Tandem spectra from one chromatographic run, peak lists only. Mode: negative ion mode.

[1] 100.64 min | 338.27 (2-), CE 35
183.06,100;
294.20,73;
320.29,43;
321.39,26;
295.23,19;
169.96,10;
284.27,8;
198.09,7;
300.77,6;
275.17,5;
296.34,5;
253.01,5;
323.31,3;
196.92,3;
322.26,3;
239.12,3;
253.92,3;
310.42,3;
258.12,3;
279.77,3;
302.30,2;
189.28,2;
183.92,2;
309.69,2

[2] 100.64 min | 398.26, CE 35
338.34,100;
354.12,74;
344.32,65;
326.41,64;
340.41,63;
380.46,47;
379.76,46;
351.51,41;
352.26,38;
334.32,18;
224.41,15;
376.53,15;
142.90,13;
283.36,13;
313.80,13;
335.21,12;
265.23,11;
361.87,11;
169.00,11;
336.27,10;
369.02,8;
356.94,8;
339.31,7;
239.19,7;
318.12,6;
355.41,5;
286.23,5;
343.32,5;
354.73,5;
308.14,4;
253.10,4;
369.76,3;
276.19,3;
285.28,3;
252.26,3

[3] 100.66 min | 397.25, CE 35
343.40,100;
325.41,71;
379.28,30;
351.48,15;
361.30,15;
335.51,13;
352.65,12;
339.38,10;
355.57,10;
353.43,9;
323.48,7;
367.40,7;
333.31,6;
131.01,5;
380.35,5;
377.21,5;
359.02,4;
371.92,4;
303.32,3;
369.93,3;
251.22,3;
337.34,2

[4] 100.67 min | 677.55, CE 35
632.83,100;
635.72,100;
661.73,93;
396.11,68;
619.64,60;
411.38,58;
617.18,53;
633.63,47;
643.26,43;
660.73,41;
271.49,40;
594.83,39;
549.49,37;
599.80,33;
598.54,31;
349.03,29;
493.32,28;
389.44,28;
591.78,26;
625.45,26;
611.22,25;
634.62,20;
393.33,19;
565.38,19;
327.14,18;
387.29,17;
617.89,15;
641.85,14;
561.76,14;
621.71,13;
319.01,13;
593.73,13;
531.40,12;
586.70,12;
375.78,11;
221.01,11

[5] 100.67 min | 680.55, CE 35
661.72,100;
662.72,70;
612.61,53;
618.62,34;
357.05,33;
509.81,33;
654.90,31;
634.20,29;
642.03,29;
599.34,29;
455.79,28;
541.32,27;
562.20,23;
616.45,22;
515.15,22;
642.95,21;
620.64,19;
588.09,18;
480.30,18;
481.29,15;
636.40,15;
624.15,15;
329.29,14;
272.34,14;
338.27,12;
319.19,12;
410.52,11;
350.33,10;
676.90,9;
461.37,9;
626.99,8;
427.01,8;
398.20,8;
617.82,7;
351.71,6;
649.54,6

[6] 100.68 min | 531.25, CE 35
496.38,100;
513.41,29;
495.45,26;
477.39,23;
514.31,16;
285.18,13;
515.40,13;
243.04,12;
466.99,10;
327.22,10;
403.50,8;
502.02,7;
494.41,7;
481.37,7;
271.92,7;
257.94,7;
453.30,6;
512.53,6;
510.81,5;
499.60,5;
471.44,5;
395.09,5;
473.09,4;
244.02,4;
487.49,4;
463.39,4;
480.20,4;
383.51,3;
355.30,3;
439.32,3;
525.44,3;
298.67,3;
459.45,2;
450.58,2;
282.90,2;
369.42,2

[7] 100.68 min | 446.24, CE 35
382.10,100;
427.46,71;
402.35,65;
431.30,60;
429.38,49;
410.30,39;
428.43,29;
221.09,23;
248.09,21;
208.16,21;
408.77,20;
389.53,16;
437.41,16;
402.98,15;
426.02,14;
390.49,13;
327.53,13;
355.46,12;
401.16,12;
399.22,11;
391.25,11;
345.09,9;
348.24,9;
413.41,9;
359.38,9;
183.29,9;
207.04,8;
318.87,8;
279.29,7;
214.73,7;
222.21,7;
361.25,7;
386.67,7;
235.21,7;
375.40,6;
246.12,6

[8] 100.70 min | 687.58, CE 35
641.71,100

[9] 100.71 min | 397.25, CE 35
325.41,100;
343.40,96;
379.38,44;
339.42,38;
351.35,30;
353.25,21;
335.21,20;
338.28,9;
354.97,7;
380.10,6;
337.24,5;
361.32,5;
354.28,5;
242.72,5;
311.12,4;
322.18,4;
367.53,3;
359.13,3;
377.21,3;
393.27,3;
273.41,2;
143.04,2

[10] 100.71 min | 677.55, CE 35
661.09,100;
661.76,96;
633.35,74;
592.05,48;
643.20,37;
628.20,31;
271.30,31;
617.87,23;
464.93,22;
596.34,19;
599.81,19;
675.18,19;
616.82,17;
632.71,16;
351.56,14;
471.37,13;
663.17,10;
623.65,9;
645.74,9;
549.26,9;
527.39,9;
397.37,9;
565.56,9;
577.83,8;
589.62,8;
538.15,7;
503.43,6;
607.53,6;
339.27,6;
651.53,6;
625.56,6;
583.41,5;
605.80,5;
619.71,4;
610.95,4;
311.20,4

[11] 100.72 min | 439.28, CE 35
423.21,100;
397.47,50;
405.28,32;
367.43,31;
395.03,29;
403.42,17;
369.47,12;
413.46,11;
385.25,11;
361.35,10;
395.63,10;
340.33,8;
376.65,8;
255.21,7;
379.25,7;
396.30,7;
423.86,6;
275.57,6;
373.06,5;
205.32,5;
173.16,5;
233.18,5;
349.41,4;
380.89,4;
323.40,4;
420.89,4;
332.91,4;
393.52,4;
290.75,4;
329.03,4;
351.35,4;
411.41,4;
387.13,3;
285.14,3;
174.95,3;
283.18,3

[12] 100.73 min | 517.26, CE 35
463.42,100;
499.03,14;
474.92,7;
473.28,6;
499.91,5;
457.42,4;
502.51,4;
387.42,3;
513.31,3;
461.48,3;
475.60,2;
264.88,2;
219.22,2

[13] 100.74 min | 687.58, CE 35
641.77,100

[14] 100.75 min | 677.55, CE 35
661.76,100;
633.33,81;
661.09,73;
271.26,58;
662.56,49;
625.50,37;
579.27,35;
644.22,31;
635.67,27;
643.53,25;
607.73,25;
605.06,24;
591.64,23;
415.56,21;
593.39,19;
617.81,17;
427.90,17;
345.34,17;
341.24,17;
540.63,16;
507.36,16;
543.35,16;
619.60,16;
597.48,15;
467.74,15;
582.96,15;
537.69,14;
561.61,13;
621.47,13;
616.68,13;
390.68,12;
403.37,12;
362.17,10;
493.64,10;
343.58,9;
622.98,9

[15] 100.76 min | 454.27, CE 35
408.34,100;
407.35,31;
435.39,4;
200.78,2;
436.19,2

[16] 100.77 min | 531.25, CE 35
496.14,100;
513.43,44;
514.22,37;
487.58,20;
463.60,18;
242.94,15;
341.26,14;
503.99,13;
480.30,11;
284.97,11;
243.86,7;
485.28,7;
479.44,7;
516.48,6;
411.01,6;
447.35,6;
281.16,6;
383.19,5;
323.01,5;
397.54,4;
451.73,4;
477.28,4;
403.27,4;
373.23,4;
467.35,4;
400.89,4;
270.83,4;
473.40,4;
327.12,4;
496.77,4;
331.16,3;
393.55,3;
241.86,3;
510.16,3;
431.43,3;
432.62,3

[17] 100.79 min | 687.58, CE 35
641.82,100

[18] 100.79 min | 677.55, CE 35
632.29,100;
660.20,77;
597.36,59;
616.69,52;
634.42,35;
615.71,35;
642.15,30;
650.81,23;
349.66,19;
632.98,18;
330.54,18;
351.58,15;
610.28,14;
545.84,14;
660.85,14;
624.60,13;
640.44,12;
428.49,12;
631.53,12;
612.25,12;
620.66,12;
619.44,9;
471.71,9;
530.60,8;
348.52,7;
555.31,6;
659.17,6;
649.78,5;
300.17,5;
608.71,5;
554.57,4;
571.53,4;
438.36,4;
614.17,4;
636.42,4;
313.40,4

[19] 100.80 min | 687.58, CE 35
642.70,100;
641.69,41;
581.21,5;
672.32,2;
671.27,2

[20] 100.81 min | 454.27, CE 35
408.37,100;
407.53,23;
435.69,5

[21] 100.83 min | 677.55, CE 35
660.61,100;
632.36,73;
615.80,70;
659.94,57;
597.61,53;
468.42,28;
606.57,25;
661.25,24;
634.97,24;
618.57,21;
588.45,21;
433.06,21;
619.34,20;
633.33,13;
594.38,13;
642.88,12;
638.00,11;
360.63,11;
608.72,10;
625.86,9;
616.72,9;
624.14,8;
337.39,7;
498.69,7;
663.03,7;
270.35,5;
640.26,3;
306.37,3

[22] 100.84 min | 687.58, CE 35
642.85,100;
642.21,40;
581.07,5;
458.71,4;
673.31,3;
672.23,3;
671.09,2

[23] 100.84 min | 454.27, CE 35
408.42,100;
407.33,11;
436.21,3;
435.49,2

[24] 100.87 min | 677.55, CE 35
632.15,100;
642.29,57;
616.04,57;
633.73,40;
660.65,31;
659.71,31;
620.87,30;
603.94,25;
637.06,19;
617.64,18;
606.59,17;
588.10,11;
539.62,9;
597.13,8;
561.50,7;
536.60,6;
643.34,6;
292.12,6;
594.14,5;
534.63,5;
508.19,5;
237.33,5;
624.41,5;
661.77,5;
283.00,5;
635.56,4;
614.17,4;
634.56,4;
663.07,3;
479.59,3;
610.53,3

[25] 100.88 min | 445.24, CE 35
381.11,100;
407.35,24;
409.26,22;
426.36,19;
354.40,18;
408.28,17;
427.47,15;
387.54,15;
401.16,13;
389.39,12;
388.65,11;
355.37,9;
277.30,8;
413.40,7;
241.26,5;
373.42,5;
219.14,4;
336.23,4;
352.90,4;
357.15,4;
337.43,4;
399.55,3;
339.32,3;
384.27,3;
265.40,3;
409.87,3;
321.33,2;
428.10,2;
393.47,2;
252.27,2;
371.57,2;
335.59,2;
385.21,2;
391.61,2

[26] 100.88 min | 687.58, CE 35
642.75,100;
641.86,26;
581.15,3

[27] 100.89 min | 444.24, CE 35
387.51,100;
408.45,48;
388.55,44;
407.51,38;
425.35,32;
390.37,28;
389.55,19;
399.55,15;
400.27,15;
381.44,13;
426.43,12;
168.83,11;
429.76,9;
355.29,8;
349.14,7;
241.59,7;
398.05,7;
354.29,7;
418.25,7;
240.95,6;
229.16,6;
255.16,6;
345.21,6;
219.21,6;
424.26,5;
428.49,5;
344.32,5;
369.43,5;
401.34,5;
339.60,5;
206.77,5;
272.15,4;
307.80,4;
271.45,4;
340.45,4;
277.26,4

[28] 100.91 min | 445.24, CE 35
381.08,100;
407.49,26;
353.32,25;
427.37,20;
388.56,19;
409.42,11;
389.40,11;
426.28,10;
401.23,9;
413.35,9;
408.45,7;
277.43,7;
335.35,6;
253.11,5;
402.69,5;
343.40,5;
355.45,5;
439.27,5;
354.18,5;
338.31,5;
398.50,5;
290.14,4;
329.51,4;
410.72,4;
375.38,4;
400.30,4;
327.26,3;
371.16,3;
384.41,3;
269.31,3;
217.09,3;
221.14,3;
403.42,2;
356.45,2;
417.17,2;
406.37,2

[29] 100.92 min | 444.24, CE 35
387.38,100;
399.44,70;
408.48,61;
388.48,59;
407.50,58;
389.42,54;
425.39,43;
426.47,27;
400.24,25;
385.15,23;
371.48,19;
405.42,19;
353.40,18;
429.50,18;
218.99,14;
341.33,11;
277.49,9;
355.49,9;
235.20,9;
241.34,9;
278.17,9;
276.83,8;
337.23,8;
417.57,8;
357.38,7;
301.02,7;
369.47,7;
436.41,7;
428.25,7;
271.16,6;
354.57,6;
409.17,6;
427.15,6;
261.07,5;
415.49,5;
340.35,4

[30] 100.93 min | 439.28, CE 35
421.37,100;
395.31,24;
422.28,12;
385.19,11;
403.40,10;
377.64,8;
367.28,7;
349.20,5;
325.27,5;
379.41,5;
371.44,5;
401.56,5;
409.31,5;
437.52,4;
267.28,4;
400.92,4;
420.15,4;
381.48,4;
359.46,3;
211.08,2;
333.02,2;
364.00,2;
411.49,2

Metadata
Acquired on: LTQ-FT (Thermo Fisher Scientific)
Sample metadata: blank or medium control
Dataset: LC-MS analysis of parsley
Accession: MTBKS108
